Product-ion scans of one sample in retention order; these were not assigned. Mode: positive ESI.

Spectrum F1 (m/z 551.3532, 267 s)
BEGIN PEAKS
{123.158, 25}
{187.186, 100}
{227.209, 28}
{245.259, 22}
{255.174, 22}
{271.222, 28}
{329.347, 44}
{345.149, 31}
{403.345, 29}
{419.318, 24}
{475.537, 42}
{477.344, 41}
{493.286, 27}
{495.482, 35}
{519.438, 66}
{533.389, 52}
{534.370, 27}
{539.909, 47}
END PEAKS

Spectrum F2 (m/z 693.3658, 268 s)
BEGIN PEAKS
{253.313, 6}
{311.384, 7}
{313.225, 6}
{329.254, 52}
{369.281, 6}
{387.275, 100}
{401.384, 7}
{429.406, 6}
{487.505, 6}
{501.475, 9}
{561.514, 7}
{619.578, 18}
{633.701, 6}
{661.508, 5}
{671.376, 5}
{675.578, 21}
{676.538, 10}
{685.276, 6}
END PEAKS

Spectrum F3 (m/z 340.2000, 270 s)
BEGIN PEAKS
{95.071, 29}
{106.913, 29}
{117.111, 28}
{125.146, 26}
{140.107, 50}
{140.143, 60}
{154.123, 35}
{155.153, 35}
{250.180, 100}
{272.130, 29}
{302.098, 32}
{310.387, 27}
END PEAKS

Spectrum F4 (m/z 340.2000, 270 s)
BEGIN PEAKS
{195.191, 6}
{210.218, 6}
{225.261, 6}
{240.260, 6}
{250.278, 47}
{254.305, 9}
{266.226, 9}
{267.331, 14}
{281.290, 5}
{282.307, 7}
{293.258, 12}
{304.057, 6}
{305.192, 8}
{308.282, 45}
{312.326, 10}
{322.294, 100}
{323.395, 26}
{325.284, 9}
END PEAKS

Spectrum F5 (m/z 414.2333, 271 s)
BEGIN PEAKS
{133.120, 13}
{221.172, 16}
{223.202, 3}
{281.202, 5}
{282.212, 2}
{309.317, 18}
{325.366, 3}
{326.342, 2}
{353.399, 5}
{355.365, 3}
{379.415, 2}
{381.374, 3}
{382.390, 3}
{396.464, 15}
{397.401, 100}
END PEAKS

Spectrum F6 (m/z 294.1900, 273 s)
BEGIN PEAKS
{97.094, 6}
{136.159, 8}
{138.132, 14}
{157.198, 6}
{166.116, 8}
{189.213, 7}
{206.204, 17}
{210.134, 9}
{220.216, 11}
{221.278, 5}
{236.229, 57}
{237.282, 7}
{246.208, 6}
{250.083, 9}
{259.195, 9}
{266.177, 6}
{276.190, 100}
{277.297, 37}
END PEAKS

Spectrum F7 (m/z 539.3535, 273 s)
BEGIN PEAKS
{123.070, 21}
{181.115, 30}
{215.164, 75}
{216.047, 4}
{393.361, 5}
{409.454, 14}
{411.454, 10}
{427.300, 12}
{429.393, 5}
{445.366, 48}
{463.438, 100}
{479.541, 6}
{481.502, 30}
{506.282, 8}
{507.490, 7}
{521.496, 25}
{522.318, 31}
{530.823, 16}
END PEAKS

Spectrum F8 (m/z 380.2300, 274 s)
BEGIN PEAKS
{97.084, 20}
{99.068, 18}
{113.152, 15}
{123.122, 18}
{125.037, 10}
{139.043, 13}
{157.159, 10}
{187.204, 20}
{299.127, 12}
{303.309, 10}
{306.382, 23}
{317.322, 16}
{327.352, 15}
{335.341, 20}
{345.391, 28}
{348.309, 16}
{362.349, 100}
{363.329, 25}
END PEAKS

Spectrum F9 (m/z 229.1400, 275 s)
BEGIN PEAKS
{74.080, 32}
{123.025, 12}
{126.162, 4}
{145.066, 3}
{151.084, 7}
{154.194, 7}
{156.197, 20}
{165.217, 5}
{169.127, 21}
{171.214, 11}
{173.208, 5}
{183.190, 48}
{187.137, 4}
{193.205, 23}
{197.247, 5}
{210.157, 4}
{211.181, 100}
{212.215, 18}
END PEAKS

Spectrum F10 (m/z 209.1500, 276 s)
BEGIN PEAKS
{113.060, 3}
{121.101, 1}
{127.073, 3}
{135.080, 4}
{135.117, 2}
{139.073, 57}
{149.096, 3}
{151.075, 3}
{163.111, 4}
{167.107, 4}
{180.124, 2}
{191.107, 5}
{191.143, 2}
{209.151, 100}
END PEAKS

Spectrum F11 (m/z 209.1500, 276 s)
BEGIN PEAKS
{113.121, 4}
{133.063, 3}
{135.175, 6}
{139.130, 100}
{149.161, 6}
{150.949, 7}
{163.110, 8}
{167.169, 22}
{173.148, 4}
{177.208, 3}
{191.195, 57}
{191.979, 3}
END PEAKS

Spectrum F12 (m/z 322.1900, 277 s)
BEGIN PEAKS
{96.873, 13}
{127.135, 11}
{140.169, 17}
{175.186, 9}
{176.199, 16}
{185.203, 25}
{220.176, 15}
{222.258, 10}
{234.281, 15}
{247.273, 9}
{249.245, 15}
{251.286, 12}
{259.110, 17}
{277.330, 16}
{287.195, 100}
{290.299, 24}
{303.365, 32}
{305.341, 72}
END PEAKS

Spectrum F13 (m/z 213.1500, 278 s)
BEGIN PEAKS
{135.120, 3}
{139.150, 8}
{140.118, 11}
{149.190, 4}
{153.181, 32}
{155.191, 7}
{167.121, 5}
{168.168, 4}
{169.194, 4}
{177.128, 10}
{193.182, 2}
{195.197, 100}
{196.143, 4}
END PEAKS

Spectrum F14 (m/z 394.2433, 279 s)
BEGIN PEAKS
{97.103, 10}
{99.091, 9}
{111.104, 9}
{113.033, 6}
{125.082, 9}
{153.092, 5}
{157.161, 5}
{209.173, 21}
{282.315, 8}
{295.304, 6}
{313.274, 9}
{331.266, 11}
{349.373, 5}
{359.387, 9}
{362.424, 13}
{375.400, 7}
{376.432, 44}
{377.341, 100}
END PEAKS

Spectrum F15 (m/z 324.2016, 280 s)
BEGIN PEAKS
{95.083, 39}
{140.149, 59}
{170.100, 52}
{178.977, 52}
{184.184, 21}
{195.007, 64}
{205.167, 24}
{236.283, 39}
{250.091, 27}
{265.277, 26}
{266.323, 51}
{277.130, 52}
{289.346, 99}
{290.311, 32}
{301.364, 26}
{302.233, 21}
{305.330, 100}
{309.359, 34}
END PEAKS

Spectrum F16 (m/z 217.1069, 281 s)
BEGIN PEAKS
{111.078, 13}
{129.089, 9}
{155.157, 78}
{159.139, 2}
{173.141, 97}
{174.034, 2}
{175.202, 7}
{189.206, 7}
{199.216, 100}
END PEAKS

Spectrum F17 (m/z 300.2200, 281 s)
BEGIN PEAKS
{123.130, 8}
{141.188, 7}
{158.032, 5}
{165.140, 10}
{197.211, 12}
{200.096, 31}
{200.800, 8}
{225.204, 17}
{228.969, 5}
{239.177, 8}
{245.164, 5}
{255.294, 39}
{268.330, 38}
{272.311, 22}
{276.772, 6}
{282.313, 100}
{283.354, 89}
{284.001, 8}
END PEAKS

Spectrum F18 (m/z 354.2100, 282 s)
BEGIN PEAKS
{97.065, 36}
{98.096, 44}
{103.075, 88}
{138.127, 67}
{140.143, 100}
{155.153, 40}
{185.982, 36}
{221.113, 38}
{222.119, 92}
{236.134, 50}
{246.170, 35}
{249.145, 72}
{264.194, 62}
{277.181, 40}
{280.158, 54}
{307.186, 69}
{308.192, 49}
{336.288, 41}
END PEAKS

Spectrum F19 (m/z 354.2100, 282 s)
BEGIN PEAKS
{98.127, 4}
{101.122, 7}
{113.068, 13}
{185.208, 6}
{221.257, 6}
{252.221, 8}
{264.294, 13}
{281.339, 7}
{291.317, 30}
{294.307, 14}
{307.258, 9}
{308.336, 9}
{312.012, 5}
{319.336, 22}
{322.369, 22}
{324.371, 8}
{336.312, 100}
{337.275, 27}
END PEAKS

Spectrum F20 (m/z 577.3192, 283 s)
BEGIN PEAKS
{195.172, 28}
{239.220, 17}
{253.204, 53}
{255.187, 31}
{311.302, 68}
{313.244, 36}
{325.226, 24}
{369.349, 22}
{371.298, 49}
{385.316, 49}
{429.349, 20}
{443.392, 17}
{445.405, 63}
{503.449, 100}
{517.502, 27}
{545.416, 17}
{559.543, 46}
{560.474, 27}
END PEAKS

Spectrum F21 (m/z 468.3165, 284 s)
BEGIN PEAKS
{123.120, 21}
{141.143, 19}
{157.156, 16}
{215.245, 15}
{369.285, 11}
{380.147, 10}
{387.260, 94}
{394.212, 23}
{405.347, 100}
{408.344, 19}
{410.431, 31}
{423.385, 90}
{433.275, 16}
{436.293, 30}
{437.503, 11}
{449.399, 14}
{450.432, 87}
{451.394, 30}
END PEAKS

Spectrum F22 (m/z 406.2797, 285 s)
BEGIN PEAKS
{97.125, 8}
{111.147, 9}
{123.133, 19}
{137.103, 8}
{155.094, 10}
{157.180, 14}
{167.185, 18}
{207.157, 9}
{225.157, 17}
{291.359, 12}
{304.287, 30}
{309.306, 66}
{325.260, 93}
{343.252, 100}
{343.970, 8}
{371.308, 8}
{388.395, 46}
{389.309, 29}
END PEAKS

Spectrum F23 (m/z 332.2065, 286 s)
BEGIN PEAKS
{123.124, 5}
{131.078, 3}
{139.148, 4}
{171.092, 4}
{204.175, 3}
{227.220, 8}
{251.248, 4}
{269.268, 70}
{270.073, 3}
{272.241, 3}
{279.293, 3}
{287.357, 28}
{297.326, 26}
{300.344, 4}
{315.313, 100}
{316.101, 2}
END PEAKS

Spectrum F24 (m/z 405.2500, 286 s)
BEGIN PEAKS
{155.151, 11}
{183.215, 12}
{197.254, 11}
{211.208, 10}
{255.169, 12}
{256.224, 10}
{273.193, 11}
{330.283, 12}
{331.292, 53}
{342.283, 48}
{343.007, 9}
{345.298, 13}
{347.341, 20}
{359.425, 10}
{360.443, 30}
{373.416, 13}
{387.377, 100}
{388.409, 38}
END PEAKS

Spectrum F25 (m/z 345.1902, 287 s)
BEGIN PEAKS
{113.102, 9}
{137.133, 12}
{139.081, 26}
{140.114, 9}
{181.096, 16}
{195.183, 25}
{197.145, 27}
{213.163, 38}
{255.259, 41}
{271.196, 55}
{272.137, 11}
{282.273, 10}
{287.256, 7}
{299.263, 38}
{300.332, 28}
{313.282, 21}
{327.314, 100}
{328.292, 20}
END PEAKS

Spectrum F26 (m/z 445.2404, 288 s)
BEGIN PEAKS
{123.002, 5}
{137.159, 13}
{181.188, 30}
{183.196, 7}
{195.152, 58}
{195.835, 8}
{197.212, 4}
{237.216, 13}
{239.251, 14}
{253.246, 55}
{253.876, 9}
{255.229, 9}
{297.334, 7}
{311.373, 33}
{313.335, 41}
{371.368, 100}
{385.427, 10}
{429.192, 16}
END PEAKS

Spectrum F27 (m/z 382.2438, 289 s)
BEGIN PEAKS
{113.125, 5}
{115.131, 12}
{123.120, 14}
{165.065, 8}
{173.204, 5}
{181.233, 4}
{195.190, 4}
{210.213, 5}
{269.284, 4}
{281.317, 5}
{293.272, 4}
{308.367, 9}
{319.362, 4}
{325.368, 5}
{337.414, 8}
{347.373, 14}
{364.413, 100}
{365.427, 38}
END PEAKS

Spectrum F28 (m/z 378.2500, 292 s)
BEGIN PEAKS
{99.100, 32}
{113.086, 15}
{115.075, 16}
{124.968, 8}
{137.083, 9}
{141.167, 16}
{155.178, 15}
{157.190, 12}
{183.238, 8}
{185.170, 23}
{215.243, 9}
{285.292, 8}
{314.763, 9}
{320.383, 9}
{333.259, 49}
{343.309, 35}
{360.352, 100}
{361.296, 33}
END PEAKS

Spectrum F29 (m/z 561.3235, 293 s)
BEGIN PEAKS
{195.165, 27}
{239.205, 15}
{253.278, 56}
{255.194, 15}
{297.300, 21}
{311.318, 84}
{313.235, 9}
{355.330, 14}
{369.345, 81}
{371.331, 10}
{383.409, 11}
{423.418, 15}
{427.399, 51}
{429.379, 48}
{441.414, 24}
{487.433, 100}
{501.483, 18}
{543.471, 13}
END PEAKS

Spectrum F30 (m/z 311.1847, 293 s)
BEGIN PEAKS
{99.138, 8}
{101.017, 5}
{111.147, 5}
{123.152, 14}
{153.178, 5}
{157.180, 6}
{179.222, 4}
{181.139, 10}
{197.242, 6}
{211.157, 6}
{235.283, 6}
{237.237, 12}
{251.248, 17}
{253.292, 33}
{255.312, 13}
{275.297, 13}
{293.308, 100}
{294.329, 17}
END PEAKS

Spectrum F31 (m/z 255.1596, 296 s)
BEGIN PEAKS
{123.106, 7}
{140.131, 6}
{155.196, 3}
{156.176, 4}
{166.199, 2}
{195.195, 100}
{197.123, 4}
{199.119, 5}
{209.233, 5}
{219.196, 4}
{222.235, 7}
{223.184, 3}
{237.230, 42}
{238.251, 3}
END PEAKS

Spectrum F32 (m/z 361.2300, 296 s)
BEGIN PEAKS
{123.141, 12}
{139.170, 23}
{155.162, 12}
{187.235, 11}
{188.230, 13}
{195.232, 10}
{197.199, 13}
{229.266, 14}
{255.177, 28}
{271.327, 19}
{287.297, 20}
{297.218, 38}
{298.252, 72}
{315.211, 36}
{316.285, 100}
{325.311, 17}
{343.394, 82}
{344.319, 49}
END PEAKS

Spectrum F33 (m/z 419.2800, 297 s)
BEGIN PEAKS
{137.158, 18}
{169.208, 15}
{197.195, 18}
{213.139, 39}
{227.232, 24}
{271.302, 43}
{275.341, 16}
{313.272, 23}
{338.324, 16}
{345.350, 35}
{355.777, 14}
{373.354, 28}
{374.358, 55}
{385.475, 17}
{387.459, 48}
{389.397, 23}
{401.486, 100}
{402.378, 37}
END PEAKS

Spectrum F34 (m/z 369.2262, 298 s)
BEGIN PEAKS
{123.142, 14}
{137.111, 15}
{183.182, 17}
{193.174, 9}
{195.211, 12}
{197.242, 12}
{235.255, 18}
{237.213, 63}
{253.311, 7}
{293.350, 9}
{295.261, 73}
{309.286, 58}
{312.348, 10}
{324.342, 10}
{327.310, 12}
{333.400, 14}
{351.360, 100}
{352.229, 10}
END PEAKS

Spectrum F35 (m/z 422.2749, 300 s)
BEGIN PEAKS
{93.121, 8}
{99.107, 18}
{111.081, 26}
{123.127, 36}
{125.074, 18}
{155.178, 13}
{157.096, 7}
{165.070, 10}
{167.162, 8}
{301.227, 17}
{325.346, 48}
{341.398, 14}
{359.247, 56}
{360.196, 8}
{376.879, 9}
{387.280, 20}
{404.409, 100}
{405.473, 23}
END PEAKS

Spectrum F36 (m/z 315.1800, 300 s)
BEGIN PEAKS
{163.073, 100}
{177.088, 16}
{207.099, 12}
{209.114, 9}
{239.125, 42}
END PEAKS

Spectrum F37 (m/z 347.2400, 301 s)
BEGIN PEAKS
{172.945, 9}
{213.226, 16}
{219.136, 15}
{270.297, 14}
{271.146, 8}
{273.343, 15}
{277.184, 8}
{284.304, 13}
{287.286, 14}
{293.360, 7}
{302.300, 17}
{303.308, 7}
{305.289, 10}
{311.309, 15}
{312.230, 8}
{315.232, 34}
{329.247, 100}
{330.317, 39}
END PEAKS

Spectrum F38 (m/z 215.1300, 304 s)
BEGIN PEAKS
{97.070, 45}
{99.088, 4}
{109.128, 5}
{127.126, 3}
{130.938, 2}
{145.182, 2}
{151.135, 3}
{155.138, 11}
{157.200, 7}
{159.176, 5}
{173.186, 15}
{181.141, 9}
{187.240, 13}
{197.233, 100}
END PEAKS

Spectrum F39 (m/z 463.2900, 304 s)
BEGIN PEAKS
{211.248, 13}
{215.235, 15}
{255.293, 22}
{271.200, 16}
{311.127, 14}
{331.235, 13}
{369.384, 13}
{387.425, 29}
{388.311, 18}
{389.357, 32}
{400.327, 26}
{401.335, 12}
{403.420, 16}
{405.463, 47}
{429.492, 15}
{431.260, 51}
{445.466, 100}
{446.414, 76}
END PEAKS

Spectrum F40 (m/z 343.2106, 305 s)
BEGIN PEAKS
{123.057, 19}
{197.145, 21}
{209.195, 18}
{211.214, 13}
{213.178, 12}
{216.190, 14}
{243.299, 13}
{255.248, 83}
{267.304, 15}
{269.303, 29}
{283.330, 21}
{285.324, 13}
{297.310, 13}
{298.307, 17}
{307.292, 11}
{311.299, 18}
{325.336, 100}
{326.406, 15}
END PEAKS

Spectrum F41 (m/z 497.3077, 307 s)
BEGIN PEAKS
{123.081, 5}
{140.143, 6}
{163.072, 24}
{165.088, 34}
{177.088, 5}
{195.099, 100}
{207.098, 9}
{239.125, 44}
{241.141, 4}
{251.124, 6}
{267.121, 5}
{271.151, 6}
{283.150, 4}
{307.152, 5}
{309.165, 3}
{365.192, 12}
{423.235, 10}
{437.250, 6}
END PEAKS

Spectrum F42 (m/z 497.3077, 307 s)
BEGIN PEAKS
{157.051, 12}
{195.059, 48}
{227.256, 16}
{239.259, 53}
{251.291, 14}
{271.211, 97}
{309.306, 20}
{315.084, 19}
{365.210, 37}
{409.419, 13}
{421.334, 90}
{423.416, 36}
{433.377, 14}
{437.437, 54}
{439.389, 100}
{450.468, 12}
{465.369, 100}
{479.466, 48}
END PEAKS

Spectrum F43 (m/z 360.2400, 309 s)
BEGIN PEAKS
{99.135, 8}
{123.096, 19}
{125.167, 14}
{139.156, 17}
{157.043, 5}
{197.240, 7}
{201.256, 5}
{239.174, 16}
{247.300, 6}
{257.289, 8}
{261.287, 6}
{279.190, 17}
{297.198, 69}
{297.874, 9}
{315.241, 100}
{325.340, 16}
{342.411, 22}
{343.304, 25}
END PEAKS

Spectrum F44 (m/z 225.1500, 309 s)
BEGIN PEAKS
{111.089, 5}
{123.140, 4}
{135.124, 3}
{140.137, 6}
{147.165, 7}
{149.126, 5}
{151.148, 10}
{161.146, 8}
{162.188, 15}
{165.153, 20}
{167.157, 6}
{179.199, 24}
{183.185, 10}
{189.226, 12}
{193.220, 5}
{197.214, 9}
{207.214, 100}
{208.251, 7}
END PEAKS

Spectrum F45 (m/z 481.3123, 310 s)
BEGIN PEAKS
{123.086, 10}
{157.132, 19}
{181.226, 13}
{215.173, 9}
{253.260, 3}
{335.387, 3}
{353.366, 7}
{369.352, 28}
{371.415, 3}
{387.240, 59}
{404.173, 3}
{405.344, 100}
{421.448, 5}
{423.349, 60}
{462.783, 4}
{463.470, 19}
{464.399, 3}
{472.461, 5}
END PEAKS

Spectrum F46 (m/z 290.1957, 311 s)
BEGIN PEAKS
{99.101, 6}
{111.126, 7}
{127.147, 20}
{171.120, 92}
{171.985, 5}
{185.158, 9}
{191.212, 9}
{204.217, 4}
{209.170, 14}
{227.197, 45}
{230.161, 7}
{240.285, 4}
{244.289, 15}
{245.185, 46}
{255.278, 46}
{258.184, 7}
{272.252, 43}
{273.183, 100}
END PEAKS

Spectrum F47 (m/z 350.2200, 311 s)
BEGIN PEAKS
{97.065, 61}
{101.059, 41}
{113.060, 71}
{125.851, 19}
{127.075, 45}
{140.143, 61}
{141.148, 28}
{143.149, 21}
{283.791, 19}
{292.200, 100}
{332.196, 26}
{333.240, 38}
{345.794, 27}
END PEAKS

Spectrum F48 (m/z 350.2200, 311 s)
BEGIN PEAKS
{112.027, 10}
{113.098, 43}
{123.120, 24}
{125.162, 19}
{127.092, 31}
{139.141, 14}
{141.182, 22}
{155.168, 9}
{185.130, 9}
{195.131, 10}
{236.211, 10}
{250.293, 31}
{287.253, 100}
{290.311, 37}
{292.326, 55}
{293.166, 13}
{304.318, 17}
{314.288, 18}
END PEAKS

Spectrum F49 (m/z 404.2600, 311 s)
BEGIN PEAKS
{123.067, 12}
{157.107, 11}
{169.150, 13}
{183.174, 9}
{197.196, 9}
{223.226, 8}
{255.118, 7}
{283.193, 9}
{301.184, 9}
{307.228, 9}
{323.220, 16}
{330.274, 15}
{341.244, 100}
{359.137, 29}
{369.286, 13}
{385.417, 8}
{386.352, 38}
{387.296, 45}
END PEAKS

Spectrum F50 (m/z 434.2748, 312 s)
BEGIN PEAKS
{265.229, 10}
{281.242, 58}
{316.883, 11}
{347.313, 10}
{359.398, 9}
{360.371, 9}
{361.331, 17}
{365.357, 32}
{372.394, 18}
{377.431, 31}
{393.395, 9}
{399.424, 18}
{400.370, 15}
{401.420, 11}
{403.453, 48}
{416.743, 14}
{417.475, 100}
{418.400, 17}
END PEAKS

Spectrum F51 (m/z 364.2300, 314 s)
BEGIN PEAKS
{95.133, 23}
{97.123, 24}
{99.096, 17}
{109.020, 8}
{113.142, 69}
{115.005, 12}
{127.149, 13}
{137.152, 7}
{167.042, 8}
{171.154, 9}
{227.130, 19}
{283.228, 13}
{301.204, 26}
{305.335, 7}
{319.392, 38}
{329.403, 22}
{346.403, 100}
{347.327, 45}
END PEAKS

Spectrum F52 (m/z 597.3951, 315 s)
BEGIN PEAKS
{123.069, 8}
{137.068, 4}
{157.052, 5}
{179.176, 6}
{181.146, 13}
{215.128, 34}
{253.216, 3}
{255.229, 8}
{273.173, 25}
{291.058, 5}
{469.395, 6}
{485.457, 12}
{487.578, 4}
{503.394, 67}
{521.415, 100}
{537.482, 5}
{539.426, 26}
{579.473, 9}
END PEAKS

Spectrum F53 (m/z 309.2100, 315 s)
BEGIN PEAKS
{115.146, 4}
{123.155, 11}
{125.004, 4}
{137.160, 4}
{139.141, 4}
{175.185, 100}
{176.003, 4}
{179.221, 8}
{193.233, 28}
{215.143, 4}
{233.273, 30}
{235.277, 6}
{249.251, 12}
{251.289, 48}
{252.146, 4}
{263.324, 9}
{291.278, 86}
{292.170, 7}
END PEAKS

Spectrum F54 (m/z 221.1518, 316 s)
BEGIN PEAKS
{119.121, 5}
{123.108, 6}
{125.142, 9}
{145.136, 7}
{147.186, 2}
{149.169, 3}
{151.130, 12}
{161.163, 46}
{161.845, 6}
{175.203, 11}
{179.220, 29}
{180.109, 3}
{185.179, 4}
{193.233, 7}
{203.205, 100}
{204.104, 10}
END PEAKS

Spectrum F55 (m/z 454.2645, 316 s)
BEGIN PEAKS
{97.130, 15}
{99.127, 9}
{113.073, 12}
{123.117, 16}
{187.203, 10}
{322.248, 18}
{335.366, 7}
{366.434, 11}
{373.349, 7}
{391.458, 7}
{394.425, 34}
{396.349, 25}
{409.451, 27}
{419.433, 22}
{422.390, 24}
{435.425, 17}
{436.458, 100}
{437.511, 32}
END PEAKS

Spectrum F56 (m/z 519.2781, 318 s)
BEGIN PEAKS
{181.122, 18}
{195.122, 34}
{197.130, 15}
{237.194, 13}
{239.174, 15}
{253.193, 43}
{255.181, 47}
{267.184, 16}
{311.255, 25}
{313.265, 64}
{327.293, 41}
{371.288, 29}
{385.285, 14}
{387.313, 43}
{427.425, 12}
{445.367, 100}
{487.351, 16}
{501.473, 11}
END PEAKS

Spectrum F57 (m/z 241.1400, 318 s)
BEGIN PEAKS
{111.098, 21}
{113.134, 5}
{140.175, 8}
{155.154, 4}
{165.185, 2}
{167.197, 2}
{181.150, 5}
{183.171, 4}
{195.206, 9}
{199.232, 3}
{205.177, 8}
{209.177, 13}
{213.198, 3}
{223.227, 100}
{224.259, 5}
{225.226, 2}
{226.242, 6}
END PEAKS

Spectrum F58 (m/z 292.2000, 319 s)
BEGIN PEAKS
{187.191, 2}
{207.031, 3}
{208.232, 4}
{209.197, 28}
{218.265, 5}
{221.275, 100}
{222.254, 28}
{234.258, 5}
{247.310, 6}
{256.303, 4}
{273.246, 7}
{274.284, 50}
{275.306, 11}
END PEAKS

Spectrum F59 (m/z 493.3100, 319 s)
BEGIN PEAKS
{285.098, 15}
{287.356, 17}
{327.214, 15}
{343.358, 15}
{361.363, 16}
{380.468, 19}
{399.387, 16}
{412.447, 18}
{417.413, 32}
{419.320, 36}
{430.458, 15}
{433.415, 20}
{435.367, 100}
{457.435, 17}
{459.343, 18}
{461.447, 30}
{475.440, 66}
{476.399, 17}
END PEAKS

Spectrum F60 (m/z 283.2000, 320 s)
BEGIN PEAKS
{74.098, 4}
{111.078, 3}
{119.130, 3}
{123.092, 3}
{138.161, 8}
{140.153, 7}
{156.172, 5}
{169.122, 3}
{207.190, 13}
{209.205, 2}
{223.206, 8}
{225.216, 5}
{237.212, 9}
{247.245, 6}
{251.242, 15}
{255.286, 2}
{265.288, 100}
END PEAKS

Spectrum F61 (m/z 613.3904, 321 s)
BEGIN PEAKS
{181.080, 25}
{215.137, 29}
{273.280, 10}
{289.127, 22}
{355.211, 12}
{356.130, 17}
{357.178, 25}
{358.166, 25}
{467.465, 13}
{483.547, 17}
{501.431, 13}
{519.346, 49}
{537.407, 100}
{539.447, 12}
{553.476, 17}
{555.451, 43}
{581.473, 16}
{595.520, 30}
END PEAKS

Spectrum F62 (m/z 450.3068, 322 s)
BEGIN PEAKS
{97.064, 26}
{99.131, 19}
{113.142, 24}
{123.125, 73}
{137.156, 22}
{141.180, 20}
{157.160, 21}
{169.158, 19}
{181.208, 18}
{215.233, 16}
{329.297, 17}
{351.378, 16}
{369.329, 54}
{387.297, 77}
{405.373, 55}
{415.269, 46}
{432.503, 100}
{433.433, 87}
END PEAKS

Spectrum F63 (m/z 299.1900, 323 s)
BEGIN PEAKS
{74.093, 4}
{138.162, 7}
{169.168, 16}
{171.169, 11}
{183.186, 5}
{199.199, 5}
{209.155, 3}
{211.204, 12}
{226.260, 3}
{243.300, 3}
{253.240, 34}
{254.255, 10}
{263.271, 22}
{265.295, 4}
{267.261, 11}
{281.237, 100}
{282.173, 10}
{284.276, 4}
END PEAKS

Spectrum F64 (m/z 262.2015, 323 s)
BEGIN PEAKS
{97.065, 7}
{140.143, 23}
{141.146, 8}
{149.060, 71}
{150.063, 47}
{177.092, 6}
{202.118, 12}
{203.107, 6}
{216.147, 17}
{217.121, 7}
{218.126, 10}
{220.168, 16}
{226.131, 6}
{229.118, 11}
{231.101, 12}
{233.155, 7}
{234.158, 46}
{244.142, 100}
END PEAKS

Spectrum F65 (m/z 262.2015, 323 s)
BEGIN PEAKS
{99.131, 14}
{162.164, 4}
{185.238, 7}
{202.189, 10}
{203.955, 12}
{206.023, 4}
{216.234, 12}
{217.254, 11}
{218.277, 7}
{220.277, 12}
{230.194, 8}
{231.212, 6}
{233.086, 18}
{234.203, 34}
{243.228, 25}
{244.299, 100}
{245.204, 92}
{252.979, 5}
END PEAKS

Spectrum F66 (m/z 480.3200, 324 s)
BEGIN PEAKS
{113.097, 23}
{123.111, 42}
{141.146, 18}
{155.147, 29}
{157.188, 16}
{169.091, 21}
{365.350, 100}
{392.161, 18}
{399.410, 82}
{417.394, 79}
{420.503, 17}
{422.455, 31}
{435.536, 30}
{445.417, 35}
{448.546, 21}
{462.476, 99}
{463.399, 58}
{472.044, 18}
END PEAKS

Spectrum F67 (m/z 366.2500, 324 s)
BEGIN PEAKS
{97.123, 13}
{125.134, 11}
{137.030, 5}
{141.140, 8}
{157.171, 6}
{237.212, 7}
{266.316, 5}
{278.343, 5}
{303.372, 19}
{306.287, 10}
{308.344, 15}
{309.300, 13}
{321.375, 14}
{322.151, 6}
{331.375, 8}
{334.414, 11}
{348.385, 100}
{351.380, 7}
END PEAKS

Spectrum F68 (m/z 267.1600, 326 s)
BEGIN PEAKS
{109.065, 8}
{113.060, 8}
{121.101, 10}
{123.080, 33}
{125.096, 9}
{139.075, 8}
{140.107, 53}
{154.123, 100}
{163.112, 8}
{169.086, 46}
{203.143, 7}
{207.138, 6}
{209.117, 39}
{221.153, 8}
{231.137, 7}
{249.144, 10}
{249.167, 9}
{249.182, 7}
END PEAKS

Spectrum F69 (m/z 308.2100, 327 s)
BEGIN PEAKS
{110.066, 3}
{115.044, 3}
{140.167, 8}
{143.968, 2}
{153.127, 4}
{177.212, 4}
{212.207, 2}
{217.212, 3}
{222.283, 4}
{232.939, 3}
{234.267, 5}
{248.256, 9}
{252.177, 3}
{263.304, 3}
{276.338, 10}
{290.285, 100}
{291.312, 25}
{293.365, 10}
END PEAKS

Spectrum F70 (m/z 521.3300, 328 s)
BEGIN PEAKS
{123.147, 8}
{215.094, 8}
{255.027, 8}
{295.294, 13}
{339.311, 11}
{389.401, 5}
{393.469, 5}
{409.419, 7}
{427.332, 10}
{445.345, 16}
{447.342, 11}
{461.350, 7}
{463.473, 11}
{485.502, 100}
{486.529, 5}
{489.423, 18}
{503.505, 27}
{504.415, 8}
END PEAKS

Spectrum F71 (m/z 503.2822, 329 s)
BEGIN PEAKS
{137.057, 8}
{139.073, 7}
{179.104, 7}
{181.083, 17}
{195.099, 41}
{197.115, 12}
{239.125, 18}
{253.141, 46}
{255.120, 9}
{297.167, 14}
{311.182, 49}
{313.162, 6}
{355.208, 7}
{369.224, 17}
{371.206, 20}
{429.245, 34}
{443.298, 16}
{503.280, 100}
END PEAKS

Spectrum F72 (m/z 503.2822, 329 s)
BEGIN PEAKS
{181.194, 17}
{195.202, 52}
{197.234, 7}
{239.211, 16}
{253.237, 62}
{255.279, 12}
{297.302, 15}
{311.278, 68}
{313.293, 14}
{325.403, 10}
{365.352, 10}
{369.377, 40}
{371.361, 46}
{383.413, 9}
{411.462, 6}
{429.421, 100}
{443.451, 37}
{485.553, 10}
END PEAKS

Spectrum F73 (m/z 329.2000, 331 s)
BEGIN PEAKS
{115.111, 10}
{123.160, 30}
{169.212, 16}
{183.163, 19}
{197.184, 12}
{211.192, 13}
{253.186, 10}
{255.318, 15}
{266.196, 9}
{269.284, 42}
{271.229, 11}
{283.351, 12}
{284.349, 10}
{293.297, 8}
{297.326, 100}
{299.365, 10}
{311.299, 90}
{312.310, 35}
END PEAKS

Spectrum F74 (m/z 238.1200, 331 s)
BEGIN PEAKS
{138.002, 5}
{139.161, 7}
{140.125, 2}
{156.131, 100}
{164.208, 3}
{166.207, 7}
{177.150, 2}
{179.205, 8}
{180.155, 26}
{181.101, 5}
{192.169, 2}
{195.088, 6}
{196.137, 4}
{206.109, 4}
{219.264, 25}
{220.251, 28}
END PEAKS

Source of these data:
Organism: Homo sapiens
Acquired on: LTQ Orbitrap Velos
Run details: treatment: mock infection; method: lipidomics LC-MS/MS positive mode, HSS T3 column, LTQ Orbitrap Velos; time: 24 h; material: primary human airway epithelial cells
Project: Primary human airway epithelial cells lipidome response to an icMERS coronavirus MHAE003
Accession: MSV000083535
